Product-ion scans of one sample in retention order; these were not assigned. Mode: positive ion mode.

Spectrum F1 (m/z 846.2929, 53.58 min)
**tall, >50%** 220.9730; 239.0251; 295.1320; 298.9620
**medium, 15-50%** 148.9410; 167.0341; 225.0221; 369.2701; 663.7180
**short, <15%** 72.8800; 91.0670; 95.1321; 285.1601; 286.2220; 368.6910; 416.2460; 428.9090; 451.3560; 525.7960; 535.1900; 556.8260; 572.2710; 575.7551; 695.0690; 727.4770; 731.4221; 732.1260; 761.3130

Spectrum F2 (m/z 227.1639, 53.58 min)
**tall, >50%** 54.9281; 83.0610
**medium, 15-50%** 72.9680

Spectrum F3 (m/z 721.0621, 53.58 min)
**tall, >50%** 88.0820
**short, <15%** 311.3370; 379.4100; 401.6950; 442.8330; 452.4380; 455.6831; 461.5460; 470.7650; 481.8110; 488.8690; 498.9310; 501.7670; 516.0150; 525.7250; 527.0060; 542.1300; 543.1760; 546.8110; 554.7450; 559.8961; 568.9821; 582.9070; 598.2330; 610.5630; 621.9040; 696.9800; 703.2311

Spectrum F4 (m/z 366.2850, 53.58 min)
**tall, >50%** 56.9070; 88.0890; 101.0200
**medium, 15-50%** 58.9501; 96.9841; 102.0300; 114.9760; 157.1750; 349.3200
**short, <15%** 70.9380; 74.0771; 83.0820; 83.9400; 116.9820; 156.0490; 158.1490; 165.1491; 169.8390; 197.0421; 205.2140; 207.1430; 218.1671; 221.1390; 226.1640; 250.1581; 320.2100; 330.1421; 331.2920

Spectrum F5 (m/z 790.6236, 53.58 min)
**tall, >50%** 184.0260
**medium, 15-50%** 185.0350
**short, <15%** 142.1360; 186.1120; 731.6880

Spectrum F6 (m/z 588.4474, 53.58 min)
**tall, >50%** 88.0960
**short, <15%** 72.9280; 102.0500; 132.1760; 145.0110; 218.8201; 224.1041; 246.0080; 281.2690; 314.1920; 334.2100; 363.2191; 398.3300; 425.3190; 456.1741; 499.9050; 514.9880; 553.3160

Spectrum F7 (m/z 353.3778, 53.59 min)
**tall, >50%** 56.9730; 99.0831; 100.0220
**medium, 15-50%** 58.9070; 69.0730; 71.0581; 83.0940; 95.0620; 110.9660; 121.1341; 165.2001; 177.0321; 293.1271
**short, <15%** 125.0940; 133.0990; 145.1090; 177.8740; 181.2120; 185.1370; 220.0530; 232.8710; 233.1880; 237.1070; 265.1121; 269.0851; 310.9890; 334.9370; 336.1350

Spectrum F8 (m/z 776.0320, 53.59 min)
**tall, >50%** 510.9540; 514.8591; 716.0430
**medium, 15-50%** 384.8711; 400.6740; 427.0051; 441.8310; 468.7830; 526.7841; 542.8400; 552.9990; 578.9410; 606.0121; 610.9771
**short, <15%** 315.2531; 371.6560; 399.7680; 469.2090; 483.8421; 484.7661; 495.7291; 496.1880; 525.8641; 537.8271; 541.9061; 584.7460; 592.0790; 730.4330

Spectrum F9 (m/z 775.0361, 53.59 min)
**tall, >50%** 314.2701; 315.3160; 468.0020; 509.7740
**medium, 15-50%** 355.7290; 424.8290; 425.8281; 440.9641; 482.8720; 513.7760; 514.9440; 541.9860; 552.1061; 564.0090; 577.8250; 591.0541; 604.9030; 605.4861; 714.9431
**short, <15%** 184.0050; 239.1051; 383.7370; 398.8950; 425.3910; 456.8730; 471.7220; 514.1850; 583.8740

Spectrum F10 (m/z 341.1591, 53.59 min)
**tall, >50%** 72.9790; 91.0611; 99.1220
**medium, 15-50%** 54.9770; 57.0020; 324.8270
**short, <15%** 71.1021; 81.0200; 85.0900; 95.0560; 285.2071; 325.2530

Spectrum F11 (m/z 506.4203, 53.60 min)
**tall, >50%** 88.0971

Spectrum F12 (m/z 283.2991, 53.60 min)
**tall, >50%** 142.0710
**medium, 15-50%** 88.0861
**short, <15%** 54.9370

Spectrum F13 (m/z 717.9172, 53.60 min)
**tall, >50%** 184.0401; 358.6870; 399.7920; 402.8850; 481.8511; 483.8000; 499.9610; 525.9200; 539.9680; 540.8890; 554.0771; 554.9590; 568.1161; 659.8470
**medium, 15-50%** 102.0830; 357.0280; 360.1041; 384.4621; 386.9741; 401.8231; 402.4600; 444.7141; 457.9070; 486.7630; 500.7291; 550.7060; 583.0930; 597.0310

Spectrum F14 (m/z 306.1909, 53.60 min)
**tall, >50%** 88.0710; 99.0650
**medium, 15-50%** 73.0470
**short, <15%** 55.0171; 57.0370; 68.9480; 70.9861; 81.1120; 100.0191; 111.0310; 113.0120; 123.1341; 185.1710; 219.0820; 228.9101; 231.2101; 263.8911; 264.2200; 270.2110; 288.0090

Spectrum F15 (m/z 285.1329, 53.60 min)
**tall, >50%** 56.9811; 99.0820; 142.0870; 143.1290; 144.0630; 268.9940
**medium, 15-50%** 54.9770; 62.9020; 68.9570; 70.9461; 81.0510; 82.9111; 85.0490; 87.9300; 89.0190; 90.0671; 95.1240; 102.1261; 109.1340; 123.1070; 125.0430; 163.0620; 215.1370; 243.2410; 270.9460
**short, <15%** 97.1260; 158.9720; 160.8520

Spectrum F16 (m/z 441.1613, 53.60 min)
**tall, >50%** 88.0941; 99.0030
**medium, 15-50%** 58.9220; 100.0350; 102.1240; 357.9180; 371.7300
**short, <15%** 60.0430; 73.8880; 217.8310; 274.7050; 352.1970; 352.9410; 353.2950; 356.8031; 369.1430; 371.3660; 372.0770; 373.7580; 381.9001; 399.7930; 400.1331

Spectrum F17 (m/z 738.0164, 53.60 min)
**tall, >50%** 102.0820
**medium, 15-50%** 88.1000; 427.7870; 553.8721
**short, <15%** 74.1020; 103.1360; 184.1070; 357.8511; 385.7490; 401.8500; 468.1941; 469.4701; 469.8181; 470.1640; 511.9260; 526.8860; 539.0450; 552.9100; 554.2681; 585.6560; 585.9840; 718.9761

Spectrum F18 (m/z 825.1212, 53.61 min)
**tall, >50%** 102.1281; 551.4780; 553.9601
**medium, 15-50%** 88.0920; 149.9220; 184.0110; 307.1631; 427.9360; 526.8281; 538.8720; 551.8300; 552.8610; 576.9940; 586.3570; 718.3661; 747.0010; 774.8720; 783.5740; 807.1690
**short, <15%** 80.9980; 82.9971; 223.0290; 537.4500; 539.2210; 539.5360; 596.5400; 675.6670; 694.9220

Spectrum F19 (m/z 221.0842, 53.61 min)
**tall, >50%** 148.9940
**medium, 15-50%** 73.0070
**short, <15%** 56.9810; 74.9970; 91.0500; 177.0570

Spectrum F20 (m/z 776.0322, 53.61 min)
**tall, >50%** 513.0110; 544.8070; 580.8120; 717.9601
**medium, 15-50%** 88.1201; 386.7870; 428.9980; 443.8141; 470.9080; 485.9430; 511.9470; 514.7200; 529.1191; 581.1490; 593.7300; 594.3911; 607.7160; 608.2141
**short, <15%** 358.1640; 398.8520; 456.7370; 475.0300; 513.8350; 517.6820; 566.8801; 599.3380; 718.4070; 736.0801

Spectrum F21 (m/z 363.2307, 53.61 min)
**tall, >50%** 102.0721; 148.9991
**medium, 15-50%** 56.9320
**short, <15%** 251.1540

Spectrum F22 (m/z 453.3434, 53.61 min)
**tall, >50%** 102.0910; 435.0940; 435.4760
**medium, 15-50%** 210.0930; 349.3911; 368.9830; 383.7541
**short, <15%** 59.0790; 84.9780; 95.0511; 137.0341; 144.8970; 149.0990; 182.2160; 198.8950; 209.0270; 226.2061; 228.2881; 284.7031; 312.0680; 336.0620; 353.0470; 355.9030; 357.9380; 389.2801; 430.0191; 434.7550; 437.2070

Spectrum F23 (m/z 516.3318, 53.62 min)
**tall, >50%** 88.9490; 355.1931
**medium, 15-50%** 85.0300; 119.0951; 246.1180; 284.7400; 498.3440; 499.4510
**short, <15%** 100.1150; 108.9280; 120.8630; 133.1250; 202.0660; 245.0540; 263.2660; 270.3040; 277.1140; 298.1210; 327.0520; 343.4120; 358.4410; 382.1520; 415.2310; 416.1820; 419.2010; 426.1920; 481.2620; 485.3751

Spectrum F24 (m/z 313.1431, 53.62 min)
**tall, >50%** 54.9280; 91.0110; 92.0530; 121.0340; 139.0020; 149.0341; 203.1380; 226.0620
**medium, 15-50%** 55.9380; 57.0190; 71.0671; 81.1000; 82.0471; 93.0580; 95.0680; 97.0470; 111.0640; 149.9431; 150.9650; 185.1540; 225.1590; 226.9701
**short, <15%** 68.9870; 104.9430; 108.9691; 153.0281; 159.1140; 187.2231

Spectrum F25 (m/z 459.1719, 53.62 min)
**tall, >50%** 221.0790; 225.0350; 226.0681; 239.0080; 299.1170; 299.9770
**medium, 15-50%** 72.9790; 91.1161; 148.9730; 149.9810; 166.9740; 168.0831; 221.9640; 239.9240; 240.2290; 294.9521; 296.1731; 370.2191; 383.2301
**short, <15%** 102.0480; 126.8760; 227.2390; 228.0180; 281.7901; 282.2060; 285.8440; 300.8381; 314.0010

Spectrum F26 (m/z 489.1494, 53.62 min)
**tall, >50%** 489.1530
**medium, 15-50%** 104.9540; 123.0750
**short, <15%** 72.9560; 88.0461; 104.0870; 162.9290; 167.2010; 197.0241; 245.2171; 274.9350; 309.2460; 328.1351; 347.9780; 357.4290; 375.7390; 376.7750; 377.2161; 391.0260; 400.8121; 410.9260; 411.2591; 417.7081; 418.7010; 419.1360; 426.7820; 431.0181; 471.6541

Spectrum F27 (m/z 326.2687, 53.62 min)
**tall, >50%** 241.9400
**medium, 15-50%** 58.9991
**short, <15%** 71.0970; 82.9990; 84.9710; 88.0570; 89.1030; 95.0510; 101.9920; 117.0311; 121.1010; 165.1221; 183.0420; 283.9420

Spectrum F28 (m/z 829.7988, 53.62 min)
**tall, >50%** 570.5890
**medium, 15-50%** 184.0051; 523.3961
**short, <15%** 82.9950; 86.0410; 485.4070; 539.8911; 646.5571; 752.4891; 811.8000

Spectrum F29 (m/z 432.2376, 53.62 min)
**tall, >50%** 119.0620
**medium, 15-50%** 98.9570; 135.0750; 361.9601
**short, <15%** 69.0210; 72.9850; 90.9391; 116.8660; 133.1040; 141.9610; 146.9630; 149.1420; 150.8720; 151.9460; 165.9801; 196.1670; 239.0470; 242.0120; 292.3411; 319.2471; 343.9360; 360.9520; 372.2991; 386.3460; 414.3610; 415.1260

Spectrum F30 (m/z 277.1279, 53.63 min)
**tall, >50%** 56.9451; 157.0590; 221.0871; 235.1140
**medium, 15-50%** 119.1010; 133.1481; 147.1170; 159.1420; 164.9680; 171.1430; 175.0480; 177.0040; 179.1381; 203.1700; 217.1960
**short, <15%** 80.9811; 95.1240; 121.0700; 129.0080; 134.9710; 137.0740; 160.9840; 183.0090; 189.0410; 192.9540; 219.0671; 249.1490; 259.1000

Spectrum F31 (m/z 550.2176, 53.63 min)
**tall, >50%** 384.7660; 426.8411
**medium, 15-50%** 356.7550; 468.8600
**short, <15%** 221.0761; 222.1220; 224.9980; 239.0440; 240.0981; 241.0031; 300.0201; 356.1380; 372.0581; 510.9700

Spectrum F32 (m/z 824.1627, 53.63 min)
**tall, >50%** 552.9200
**medium, 15-50%** 88.0790; 183.9950; 427.0751; 468.9310; 511.0280; 525.8710; 553.3770; 557.9920; 585.2580
**short, <15%** 135.9910; 173.0981; 184.9831; 356.9530; 384.8480; 484.0291; 484.7800; 497.7050; 503.1150; 584.8140; 589.4000; 611.0220; 682.4060; 682.9330; 705.0010; 710.2110; 788.9750; 806.2141

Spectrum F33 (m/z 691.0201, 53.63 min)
**tall, >50%** 506.8661; 549.0031
**medium, 15-50%** 102.1311; 287.1230; 356.4230; 356.7650; 368.0741; 369.3260; 372.6850; 380.7991; 396.9980; 398.7530; 464.8630; 469.3020; 476.9290; 478.6840; 479.9631; 482.8091; 496.8781; 507.2940; 511.5890; 521.9841; 538.9821; 547.8650; 553.8260; 554.1860; 581.0150; 590.1310

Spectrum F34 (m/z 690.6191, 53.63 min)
**tall, >50%** 369.4010
**medium, 15-50%** 161.0341; 184.1360; 549.3791
**short, <15%** 71.0711; 73.9740; 81.0610; 95.1110; 102.1280; 108.9800; 121.0410; 189.0050; 193.2381; 229.0200; 257.0820; 369.9150; 383.1380; 399.0121; 464.7361; 482.9100; 495.7540; 521.8630; 538.7340; 579.3250; 580.9190; 592.4400; 592.9140; 620.9490

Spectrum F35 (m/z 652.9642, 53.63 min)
**tall, >50%** 471.7951; 513.8080; 514.1090; 528.8240; 555.9011; 587.9750
**medium, 15-50%** 197.0940; 369.0451; 386.7231; 415.9990; 443.9040; 447.7671; 448.1220; 454.9960; 473.2550; 486.0351; 504.8860; 507.0211; 512.8800; 530.9590; 545.9460; 556.2891
**short, <15%** 88.0600; 403.8900; 428.6760; 470.8840; 511.8921; 628.2510

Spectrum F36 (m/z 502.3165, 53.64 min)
**tall, >50%** 88.1090
**medium, 15-50%** 102.0571
**short, <15%** 74.0370; 89.0500; 308.2841; 361.2711; 443.1390

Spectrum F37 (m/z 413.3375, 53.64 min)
**tall, >50%** 102.0680
**medium, 15-50%** 71.0420; 85.0470; 87.9810; 100.9741; 111.0540; 129.1711
**short, <15%** 57.0780; 58.9110; 59.9360; 87.0870; 95.0851; 115.0491; 194.1700; 217.1011; 287.0710; 293.0440; 314.3681; 324.3300; 328.1030; 341.7310; 354.9560; 358.0390; 359.3390; 371.2451; 384.7001; 385.7731; 395.3720

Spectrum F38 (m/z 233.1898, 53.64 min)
**tall, >50%** 56.9701; 58.9280; 177.1340
**medium, 15-50%** 80.9761; 95.0280; 104.9971; 107.0980; 121.0820; 122.9861; 132.9130; 144.9400; 173.0930; 175.0990; 177.8791; 187.0561; 191.1190; 205.1521; 214.9860; 217.2420
**short, <15%** 54.9290; 82.9680; 86.9361; 109.0920; 140.9820; 146.8370; 149.1840; 157.9740; 163.1520

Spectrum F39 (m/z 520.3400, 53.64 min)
**tall, >50%** 104.1321; 184.0570
**medium, 15-50%** 88.0520; 264.2951; 299.2260; 300.1211; 502.2240
**short, <15%** 60.0070; 85.1160; 86.0271; 86.9690; 89.1050; 101.1161; 107.0400; 133.0790; 149.0171; 161.0181; 222.2570; 238.7841; 239.9761; 244.0341; 311.3030; 334.2390; 346.0310; 364.2861; 381.2040; 383.3141; 405.2120

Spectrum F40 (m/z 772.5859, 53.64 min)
**tall, >50%** 184.0190
**medium, 15-50%** 221.0720; 225.1511; 239.0510
**short, <15%** 86.0420; 167.0800; 184.8110; 268.2321; 295.1650; 299.0450; 312.8381; 369.1451; 481.8621; 507.9680; 511.8660; 512.9551; 602.8490

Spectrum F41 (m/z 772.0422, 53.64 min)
**tall, >50%** 221.0721; 225.1180; 239.0740; 295.2580; 299.0240
**medium, 15-50%** 149.0010; 167.0360; 183.9690; 226.9271; 294.8940; 312.9950; 369.0530; 386.8430; 422.8210; 465.0171; 506.8510; 510.9050; 522.6931; 588.0540; 712.0100
**short, <15%** 72.8810; 91.0100; 283.0500; 355.2131; 398.7360; 437.7101; 479.7591; 549.8980

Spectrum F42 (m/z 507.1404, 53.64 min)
**tall, >50%** 122.9350; 381.6530
**medium, 15-50%** 88.0350; 382.0840; 423.9080; 448.1350
**short, <15%** 102.0840; 102.9400; 214.8211; 238.9110; 251.2271; 275.0201; 298.1140; 354.0470; 358.9210; 367.9601; 395.1271; 396.0061; 402.1230; 411.0670; 412.4280; 417.9680; 423.4660; 427.5041; 465.2480; 477.4760; 479.8741; 490.0640

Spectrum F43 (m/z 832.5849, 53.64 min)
**tall, >50%** 184.0331; 355.0461; 649.5360
**medium, 15-50%** 146.9081; 225.1480; 239.0040; 299.0070; 415.0100; 429.1010; 773.3510; 773.7090; 832.5790
**short, <15%** 72.9360; 86.0950; 149.0290; 220.9951; 284.9211; 285.3421; 354.6701; 355.3931; 358.9190; 359.9840; 373.0581; 419.0260; 596.3621; 648.3870; 649.2070; 649.9651

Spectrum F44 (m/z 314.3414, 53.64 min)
**tall, >50%** 54.9631; 91.0431; 225.0661
**medium, 15-50%** 81.0151; 92.0201; 149.0670; 150.1010
**short, <15%** 56.9201; 79.0640; 99.0400; 153.1330

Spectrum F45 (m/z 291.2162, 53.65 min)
**tall, >50%** 56.9900; 120.9420
**medium, 15-50%** 58.9350; 95.0381; 105.0630; 123.0930; 196.9580; 212.9751; 231.1370; 273.0960
**short, <15%** 69.0781; 81.0250; 83.0440; 97.1150; 107.1041; 109.0750; 114.9190; 125.1340; 149.0890; 151.1510; 163.1420; 174.9071; 203.0980; 233.0050; 247.2290; 255.0300; 256.2050; 263.2270

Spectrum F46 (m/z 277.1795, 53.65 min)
**tall, >50%** 56.9080; 171.1000; 178.2061; 222.0341; 235.9470
**medium, 15-50%** 58.0471; 91.0020; 121.0510; 152.8770; 156.9690; 159.8840; 161.0580; 161.9710; 163.1080; 163.9441; 173.0860; 177.1051; 179.0530; 180.2060; 184.1021; 194.1111; 202.2431; 203.2350; 220.1040; 220.9621; 235.1120; 260.3220; 261.0180

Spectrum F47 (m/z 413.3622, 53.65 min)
**tall, >50%** 102.0380
**medium, 15-50%** 357.8511
**short, <15%** 56.9270; 59.0141; 71.0090; 74.0891; 83.0590; 85.0601; 87.0700; 88.0550; 97.0660; 100.9670; 111.0341; 129.0480; 137.9670; 147.0751; 249.1410; 277.0611; 289.2041; 354.8040; 355.9160; 385.3110; 385.8820; 395.2090

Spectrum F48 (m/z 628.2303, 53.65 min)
**tall, >50%** 223.0510; 227.0281; 297.0710; 299.1430
**medium, 15-50%** 72.9010; 95.0070; 119.0800; 202.9091; 221.0591; 221.9850; 223.9461; 224.9791; 226.0020; 238.8930; 239.8971; 240.7600; 241.1901; 298.2470; 300.0990; 301.0300; 323.3600; 354.9360; 361.9010; 370.9010; 371.2631; 372.1360; 383.3981; 610.7240

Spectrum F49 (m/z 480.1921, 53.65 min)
**tall, >50%** 102.1251; 142.0650; 148.9380; 167.0530; 223.0150; 240.8831; 296.9460; 298.1790; 299.1761; 301.1081; 303.2240; 372.9101; 395.6711
**medium, 15-50%** 88.9020; 90.9210; 151.1280; 225.9140; 238.9661; 241.1980; 242.2090; 250.2570; 300.0001; 301.9460; 355.3751; 356.9940; 357.3290; 371.1031; 396.7350

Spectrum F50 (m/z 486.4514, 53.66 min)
**tall, >50%** 59.9750; 88.0000
**medium, 15-50%** 58.9590; 358.2791; 358.9621; 402.8980
**short, <15%** 88.9320; 101.0400; 103.0630; 131.0090; 189.9801; 201.9990; 263.1620; 275.7340; 284.8720; 334.7760; 357.7840; 373.3130; 400.8040; 403.1991; 416.7800; 423.3420; 426.6911; 428.3070; 430.8010; 444.2040; 451.2680; 468.1570

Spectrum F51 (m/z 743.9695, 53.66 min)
**tall, >50%** 183.9711
**medium, 15-50%** 86.0531; 88.1011; 356.1691; 356.8191; 456.7821; 471.7550; 514.8320; 541.5411; 623.9600
**short, <15%** 102.0660; 123.1041; 136.9730; 286.2020; 287.1490; 319.0851; 333.1350; 429.9460; 444.8251; 457.7161; 499.4400; 533.9280; 542.0890; 578.8881; 581.8800; 585.9430; 610.2220; 623.5730

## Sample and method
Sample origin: Homo sapiens
Acquired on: Orbitrap Eclipse
Method: MS/MS in quadrupole linear ion trap
Material: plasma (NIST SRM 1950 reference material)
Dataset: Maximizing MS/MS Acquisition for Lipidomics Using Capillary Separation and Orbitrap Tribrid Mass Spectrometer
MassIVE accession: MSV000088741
